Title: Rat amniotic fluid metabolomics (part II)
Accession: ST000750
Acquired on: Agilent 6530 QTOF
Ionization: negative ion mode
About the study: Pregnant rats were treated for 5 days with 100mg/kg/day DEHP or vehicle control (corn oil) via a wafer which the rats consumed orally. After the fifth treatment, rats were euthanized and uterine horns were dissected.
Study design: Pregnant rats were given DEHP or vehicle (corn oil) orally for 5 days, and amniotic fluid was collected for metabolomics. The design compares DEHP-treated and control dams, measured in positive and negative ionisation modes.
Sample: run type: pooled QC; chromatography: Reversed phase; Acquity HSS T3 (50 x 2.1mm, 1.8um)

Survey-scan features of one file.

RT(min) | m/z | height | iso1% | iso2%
1.07 | 347.001 | 1.9e3 | - | -
1.07 | 368.985 | 1.7e3 | - | -
1.08 | 270.959 | 5.2e3 | - | -
1.08 | 229.032 | 3.2e3 | - | -
1.09 | 174.977 | 5.2e3 | - | -
1.09 | 217.024 | 2.9e3 | - | -
1.09 | 236.970 | 2.4e3 | - | -
1.09 | 257.029 | 1.9e3 | - | -
1.10 | 147.028 | 7.8e3 | 10 | -
1.10 | 157.011 | 6.1e3 | - | -
1.10 | 135.030 | 2.6e3 | - | -
1.10 | 176.975 | 2.1e3 | - | -
1.10 | 315.046 | 2.0e3 | - | -
1.11 | 146.982 | 5.7e3 | - | -
1.11 | 185.006 | 2.9e3 | - | -
1.11 | 148.980 | 1.9e3 | - | -
1.11 | 329.034 | 3.0e3 | - | -
1.11 | 188.000 | 2.0e3 | - | -
1.11 | 185.052 | 1.9e3 | - | -
1.13 | 433.016 | 1.9e3 | - | -
1.13 | 351.018 | 1.6e3 | - | -
1.16 | 85.030 | 3.5e3 | - | -
1.18 | 185.994 | 9.2e3 | - | -
1.18 | 196.022 | 7.7e3 | 14 | -
1.18 | 247.985 | 4.5e3 | - | -
1.18 | 257.077 | 4.5e3 | - | -
1.18 | 342.037 | 4.3e3 | - | -
1.18 | 240.046 | 3.6e3 | - | -
1.18 | 308.096 | 2.8e3 | 18 | -
1.18 | 290.874 | 1.5e3 | - | -
1.19 | 187.995 | 3.6e3 | - | -
1.19 | 164.012 | 3.1e3 | - | -
1.19 | 268.043 | 1.9e3 | - | -
1.19 | 288.878 | 1.5e3 | - | -
1.20 | 372.105 | 4.5e3 | 16 | -
1.20 | 133.050 | 2.6e3 | - | -
1.20 | 331.088 | 1.9e3 | - | -
1.21 | 207.050 | 1.8e3 | - | -
1.22 | 115.003 | 1.7e3 | - | -
1.23 | 208.973 | 2.1e3 | - | -
1.23 | 306.012 | 1.5e3 | - | -
1.23 | 88.041 | 1.5e3 | - | -
1.24 | 164.944 | 2.7e3 | - | -
1.25 | 215.033 | 8.6e3 | - | -
1.25 | 160.061 | 5.2e3 | - | -
1.25 | 155.013 | 3.1e3 | - | -
1.26 | 199.072 | 3.8e3 | - | -
1.27 | 316.042 | 2.4e3 | - | -
1.27 | 306.014 | 1.6e3 | - | -
1.28 | 295.984 | 1.6e3 | - | -
1.29 | 238.025 | 8.2e3 | - | -
1.29 | 174.975 | 6.9e3 | - | -
1.29 | 73.030 | 6.5e3 | - | -
1.29 | 216.041 | 4.9e3 | - | -
1.29 | 185.007 | 4.0e3 | - | -
1.29 | 320.075 | 3.7e3 | 15 | -
1.29 | 229.031 | 2.0e3 | - | -
1.29 | 310.026 | 1.9e3 | - | -
1.29 | 360.128 | 1.9e3 | - | -
1.30 | 424.136 | 1.1e4 | 21 | 6
1.30 | 383.122 | 7.8e3 | 21 | -
1.30 | 240.022 | 3.0e3 | - | -
1.30 | 236.969 | 2.8e3 | - | -
1.30 | 300.014 | 2.8e3 | - | -
1.30 | 176.975 | 2.4e3 | - | -
1.30 | 441.079 | 2.1e3 | - | -
1.30 | 196.958 | 1.6e3 | - | -
1.31 | 361.090 | 8.5e3 | 20 | -
1.31 | 463.151 | 2.0e3 | 38 | -
1.32 | 219.080 | 4.0e3 | - | -
1.32 | 306.092 | 2.2e3 | 26 | -
1.33 | 96.965 | 3.4e3 | - | -
1.33 | 341.031 | 1.8e3 | - | -
1.34 | 289.067 | 9.8e3 | 15 | -
1.34 | 260.026 | 5.0e3 | - | -
1.34 | 222.988 | 4.3e3 | - | -
1.34 | 347.109 | 4.0e3 | 20 | -
1.34 | 244.067 | 1.9e3 | - | -
1.35 | 333.094 | 4.0e3 | 26 | -
1.36 | 201.046 | 1.7e3 | - | -
1.37 | 232.998 | 2.1e3 | - | -
1.39 | 147.028 | 3.8e3 | - | -
1.39 | 92.928 | 1.5e3 | - | -
1.41 | 160.842 | 3.8e3 | - | -
1.41 | 199.032 | 1.6e3 | - | -
1.41 | 162.839 | 3.8e3 | - | -
1.42 | 342.000 | 1.8e3 | - | -
1.44 | 221.066 | 6.1e3 | - | -
1.45 | 232.028 | 4.9e3 | - | -
1.45 | 269.087 | 2.0e3 | - | -
1.45 | 255.961 | 1.9e3 | - | -
1.46 | 188.003 | 5.1e3 | - | -
1.46 | 133.050 | 1.7e3 | - | -
1.46 | 250.025 | 1.9e3 | - | -
1.47 | 120.013 | 3.2e3 | - | -
1.47 | 267.098 | 2.7e3 | - | -
1.47 | 226.073 | 2.5e3 | - | -
1.47 | 318.086 | 2.4e3 | - | -
1.47 | 311.134 | 2.4e3 | - | -
1.47 | 154.920 | 2.3e3 | - | -
